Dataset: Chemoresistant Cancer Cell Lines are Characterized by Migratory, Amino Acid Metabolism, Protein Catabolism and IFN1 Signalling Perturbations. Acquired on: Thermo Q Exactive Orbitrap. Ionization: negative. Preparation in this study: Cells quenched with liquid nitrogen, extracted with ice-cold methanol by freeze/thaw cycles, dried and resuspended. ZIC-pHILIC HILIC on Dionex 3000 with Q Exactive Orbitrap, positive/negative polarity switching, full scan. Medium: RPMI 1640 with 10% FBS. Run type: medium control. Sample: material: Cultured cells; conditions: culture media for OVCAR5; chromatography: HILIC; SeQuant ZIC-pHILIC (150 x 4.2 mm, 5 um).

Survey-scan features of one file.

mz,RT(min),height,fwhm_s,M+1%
480.199,7.97,5.0e5,18,-
299.763,7.97,2.8e5,45,-
301.732,7.97,2.6e5,73,-
230.138,7.97,2.0e5,9,-
394.660,7.98,3.7e5,52,-
187.839,8.00,2.3e5,31,-
230.766,8.01,2.0e5,15,-
205.800,8.03,5.0e5,41,-
164.035,8.03,4.5e5,13,-
203.802,8.03,4.2e5,35,-
294.730,8.03,3.5e5,15,-
294.710,8.03,3.3e5,30,-
294.792,8.03,2.6e5,8,-
294.809,8.03,2.6e5,9,-
408.123,8.04,3.1e5,21,-
98.934,8.06,2.2e6,26,-
516.330,8.06,3.8e5,60,-
203.558,8.06,3.5e5,15,-
234.761,8.06,2.6e5,35,-
141.920,8.07,6.7e5,35,-
203.819,8.07,3.4e5,8,-
230.853,8.09,1.1e6,72,-
232.851,8.09,9.8e5,72,-
591.342,8.09,2.7e5,34,-
234.849,8.09,2.4e5,35,-
212.800,8.10,4.6e5,36,-
161.045,8.12,5.6e5,27,-
196.832,8.12,3.1e5,43,-
145.014,8.12,2.5e5,17,-
214.798,8.13,6.2e5,43,-
186.040,8.15,4.7e5,18,-
216.795,8.15,3.2e5,48,-
392.724,8.15,2.4e5,17,-
252.815,8.15,2.3e5,25,-
194.834,8.18,2.7e5,21,-
136.928,8.18,2.3e5,76,-
143.919,8.21,3.4e5,24,-
188.035,8.22,2.6e5,14,-
158.046,8.22,2.4e5,15,-
392.663,8.27,2.8e5,12,-
186.905,8.27,2.2e5,27,-
305.728,8.28,4.6e5,49,-
248.819,8.28,3.8e5,33,-
103.040,8.30,1.3e6,27,-
465.180,8.30,1.2e6,17,32
161.884,8.30,3.5e5,28,-
292.733,8.30,2.5e5,15,-
290.013,8.30,2.4e5,23,-
188.829,8.30,2.0e5,21,-
300.758,8.31,1.1e6,178,-
281.062,8.31,7.5e5,11,-
190.952,8.31,5.8e5,10,-
208.918,8.31,3.8e5,8,-
453.334,8.31,2.1e5,13,-
307.726,8.31,2.0e5,22,-
374.696,8.33,2.0e5,12,-
210.916,8.34,3.3e5,8,-
218.563,8.36,1.3e6,14,-
192.950,8.36,2.5e5,8,-
291.098,8.36,2.2e5,11,-
174.077,8.38,3.6e5,14,-
318.000,8.38,2.9e5,14,-
232.087,8.38,2.3e5,12,-
438.133,8.39,9.7e5,17,31
303.730,8.39,4.5e5,45,-
597.386,8.39,2.7e5,33,-
293.770,8.41,8.6e5,161,-
205.806,8.41,3.3e5,18,-
181.017,8.41,2.9e5,16,-
139.007,8.41,2.9e5,71,-
203.808,8.41,2.9e5,26,-
360.156,8.41,2.1e5,22,-
316.001,8.42,3.5e5,15,-
219.064,8.42,2.7e5,8,-
587.201,8.42,2.1e5,12,-
672.436,8.45,4.2e5,15,-
435.005,8.45,2.2e5,13,-
281.099,8.48,1.3e6,12,-
437.213,8.50,4.6e5,11,-
189.873,8.50,1.9e5,16,-
249.062,8.54,3.0e5,15,-
570.212,8.56,2.1e6,12,27
501.956,8.56,4.3e5,20,-
546.898,8.56,2.7e5,10,-
116.071,8.56,2.6e5,17,-
267.090,8.56,2.3e5,11,-
1029.604,8.56,2.3e5,13,-
369.034,8.57,7.5e5,17,-
405.011,8.57,6.6e5,20,-
630.861,8.57,6.5e5,13,-
548.897,8.57,3.8e5,17,-
277.802,8.57,3.4e5,15,-
495.940,8.57,2.5e5,11,-
221.811,8.57,2.4e5,42,-
537.932,8.59,1.1e6,17,24
263.098,8.59,5.1e5,15,-
307.170,8.59,4.8e5,8,-
307.064,8.59,4.2e5,17,-
222.097,8.59,3.4e5,11,-
218.828,8.59,3.2e5,28,-
632.858,8.59,2.9e5,5,-
233.093,8.59,2.3e5,7,-
679.151,8.59,2.2e5,5,-
239.140,8.59,2.0e5,15,-
373.083,8.60,1.2e6,26,21
243.080,8.60,1.2e6,15,-
541.927,8.60,6.2e5,15,-
479.160,8.60,5.7e5,14,31
164.002,8.60,3.4e5,9,-
171.139,8.60,1.9e5,17,-
539.930,8.62,1.3e6,16,-
117.034,8.62,1.2e6,15,-
628.863,8.62,1.1e6,15,18
188.063,8.62,8.1e5,11,-
239.076,8.62,7.2e5,13,-
307.160,8.62,5.1e5,16,-
371.031,8.62,4.3e5,17,-
725.191,8.62,3.6e5,16,-
440.035,8.62,3.2e5,18,-
118.933,8.62,2.3e5,64,-
137.072,8.63,7.1e5,14,-
721.143,8.63,6.0e5,15,52
626.865,8.63,5.9e5,15,-
459.964,8.63,3.6e5,14,-
273.124,8.65,1.4e6,17,18
306.104,8.65,7.2e5,16,-
407.007,8.65,6.0e5,18,-
175.549,8.65,5.2e5,14,-
325.043,8.65,5.0e5,15,-
503.954,8.65,4.5e5,20,-
326.034,8.65,3.5e5,21,-
431.025,8.65,3.2e5,18,-
327.041,8.65,2.6e5,18,-
677.153,8.65,2.5e5,14,-
454.664,8.65,2.2e5,14,-
241.217,8.65,2.0e5,7,-
196.073,8.66,1.2e6,15,-
153.052,8.66,5.7e5,15,-
475.831,8.66,3.8e5,12,-
491.115,8.66,2.7e5,14,-
87.009,8.66,2.4e5,13,-
765.125,8.66,2.3e5,5,-
324.036,8.68,8.2e5,16,-
473.834,8.68,5.6e5,14,-
414.097,8.68,5.4e5,15,-
307.053,8.68,4.3e5,12,-
257.994,8.68,4.1e5,13,-
307.181,8.68,3.9e5,5,-
294.799,8.68,3.8e5,5,-
471.835,8.68,3.7e5,13,-
562.189,8.68,3.6e5,23,-
200.002,8.68,3.6e5,15,-
384.901,8.68,3.3e5,12,-
540.934,8.68,3.2e5,14,-
175.060,8.68,1.9e5,28,-
803.437,8.69,6.2e5,21,62
457.966,8.69,3.4e5,17,-
346.926,8.69,2.6e5,12,-
450.998,8.71,3.0e5,13,-
437.858,8.71,2.5e5,9,-
406.013,8.71,2.0e5,8,-
115.040,8.71,2.0e5,25,-
329.094,8.72,2.0e5,9,-
348.925,8.74,2.4e5,10,-
294.730,8.75,3.9e5,8,-
694.348,8.78,2.3e5,17,-
449.000,8.80,3.5e5,20,-
208.833,8.83,4.7e5,57,-
242.012,8.84,5.2e5,20,-
381.203,8.84,2.1e5,34,-
127.051,8.86,3.1e5,11,-
144.030,8.86,2.9e5,17,-
171.041,8.87,1.2e6,15,-
302.963,8.87,2.3e5,11,-
203.067,8.89,1.5e6,15,-
178.866,8.89,4.5e5,27,-
194.045,8.91,5.7e5,11,-
244.806,8.91,2.9e5,17,-
288.109,8.92,1.2e6,15,14
300.966,8.94,2.6e5,14,-
137.954,8.94,2.5e5,73,-
230.836,8.95,5.5e5,18,-
139.906,8.95,4.0e5,15,-
246.804,8.95,3.1e5,20,-
207.863,8.95,2.4e5,16,-
226.840,8.97,2.1e6,17,-
228.838,8.97,2.0e6,18,-
326.124,8.97,1.2e6,16,-
319.769,8.97,8.3e5,18,-
406.703,8.97,6.0e5,17,-
235.841,8.97,4.7e5,18,-
408.702,8.97,4.4e5,18,-
146.908,8.98,8.7e5,15,-
148.906,8.98,4.1e5,15,-
144.066,9.00,2.1e6,15,8
317.771,9.00,1.9e6,18,-
315.773,9.00,1.4e6,18,-
137.908,9.00,7.0e5,17,-
248.819,9.00,3.7e5,20,-
186.905,9.00,2.7e5,15,-
